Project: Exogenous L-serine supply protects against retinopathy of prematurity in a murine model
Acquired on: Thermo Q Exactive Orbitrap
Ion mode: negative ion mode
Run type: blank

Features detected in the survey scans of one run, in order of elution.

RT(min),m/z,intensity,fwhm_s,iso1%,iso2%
4.63,82.0286,1.6e5,9,-,-
4.65,106.0203,1.2e5,15,-,-
4.69,121.0282,4.2e4,22,-,-
4.74,106.0596,1.5e5,16,-,-
4.76,82.9529,2.6e5,10,-,-
4.78,84.9500,7.2e4,12,-,-
4.82,82.0286,1.8e5,14,-,-
4.82,106.0197,1.5e5,17,-,-
4.82,107.0153,5.2e4,20,-,-
4.85,232.9235,1.9e5,8,-,-
4.85,135.0299,8.7e4,26,-,-
4.85,164.0452,6.8e4,41,-,-
4.85,123.0186,6.2e4,5,-,-
4.85,205.0718,5.8e4,7,-,-
4.85,179.0560,5.4e4,28,-,-
4.85,140.0452,4.7e4,32,-,-
4.85,84.0272,4.0e4,108,-,-
4.85,177.0405,4.0e4,37,-,-
4.85,165.0403,3.9e4,5,-,-
4.85,123.0299,3.9e4,41,-,-
4.85,176.0452,3.8e4,28,-,-
5.02,106.0591,1.6e5,31,9,-
5.04,162.0659,1.8e5,121,-,-
5.04,135.0298,6.6e4,11,-,-
5.04,107.0548,5.5e4,36,-,-
5.06,106.0599,1.3e5,16,-,-
5.06,107.0555,4.4e4,14,-,-
5.06,107.0155,4.1e4,4,-,-
5.11,110.9744,1.7e5,13,-,-
5.13,106.0199,1.6e5,10,-,-
5.13,107.0148,5.8e4,15,-,-
5.18,126.9036,7.3e4,24,-,-
5.29,135.0299,5.5e4,46,-,-
5.34,106.0597,1.3e5,11,-,-
5.38,235.9524,7.7e4,32,-,-
5.38,221.8735,5.3e4,5,-,-
5.38,313.9301,4.6e4,23,-,-
5.40,248.8926,1.0e6,10,-,-
5.40,250.8908,4.2e5,10,-,-
5.40,186.9044,1.3e5,12,-,-
5.47,150.9196,5.4e4,15,-,-
5.47,188.9026,5.2e4,14,-,-
5.47,225.9255,4.0e4,14,-,-
5.52,209.9478,5.3e5,14,10,11
5.52,146.9646,3.7e5,15,-,-
5.56,119.9933,6.5e5,11,3,7
5.56,106.0203,1.1e5,20,-,-
5.65,106.0592,1.2e5,9,-,-
5.65,107.0547,4.7e4,18,-,-
5.67,106.0196,1.1e5,9,-,-
5.83,106.0204,1.0e5,18,-,-
5.94,135.0299,4.9e4,17,-,-
5.96,107.0549,4.7e4,12,-,-
6.00,106.0593,1.1e5,9,-,-
6.02,82.0286,1.4e5,100,-,-
6.02,115.0387,3.8e4,21,-,-
6.11,133.9903,4.0e4,183,-,-
6.13,93.0446,4.8e4,21,-,-
6.18,137.0343,1.2e5,18,7,-
6.29,120.0190,6.4e4,47,-,-
6.29,135.0298,5.4e4,8,-,-
6.42,106.0596,1.1e5,8,-,-
6.42,135.0298,4.6e4,8,-,-
6.51,135.0298,4.1e4,7,-,-
6.53,106.0197,1.0e5,15,-,-
6.67,106.0592,1.0e5,18,-,-
6.67,135.0299,4.2e4,44,-,-
6.69,107.0238,1.0e5,71,-,-
6.69,120.0190,6.1e4,116,-,-
6.89,106.0589,6.7e4,7,-,-
6.96,89.0231,5.4e5,15,2,-
7.09,106.0201,7.5e4,8,-,-
7.25,106.0195,6.3e4,11,-,-
7.42,106.0203,6.4e4,13,-,-
7.45,185.0553,4.3e4,20,-,-
7.69,106.0600,4.4e4,15,-,-
7.72,128.0339,4.9e5,12,4,-
7.94,127.0751,4.8e4,12,-,-
8.08,292.8905,1.1e5,136,-,-
8.08,156.9428,4.4e4,142,-,-
8.13,171.0663,1.0e5,50,-,-
8.19,174.9534,9.0e4,124,-,-
8.31,194.8673,7.8e4,63,-,-
8.31,196.8655,6.9e4,64,-,-
8.33,172.9566,1.7e6,138,-,-
8.33,154.9460,9.1e5,148,-,-
8.33,196.9930,2.3e5,136,-,-
8.33,105.9347,1.7e5,74,-,-
8.33,173.9561,1.5e5,130,-,-
8.33,107.9328,7.2e4,64,-,-
8.33,155.9455,7.0e4,125,-,-
8.58,135.9437,8.8e5,11,3,35
8.58,115.0024,1.2e5,10,-,-
8.58,184.9366,8.6e4,11,-,-
8.58,224.8766,7.5e4,11,-,-
8.58,187.0962,4.5e4,12,11,-
8.60,109.9407,6.3e4,11,-,-
8.72,212.8335,5.7e4,65,-,-
8.72,214.8317,5.3e4,75,-,-
8.74,136.8618,7.3e4,6,-,-
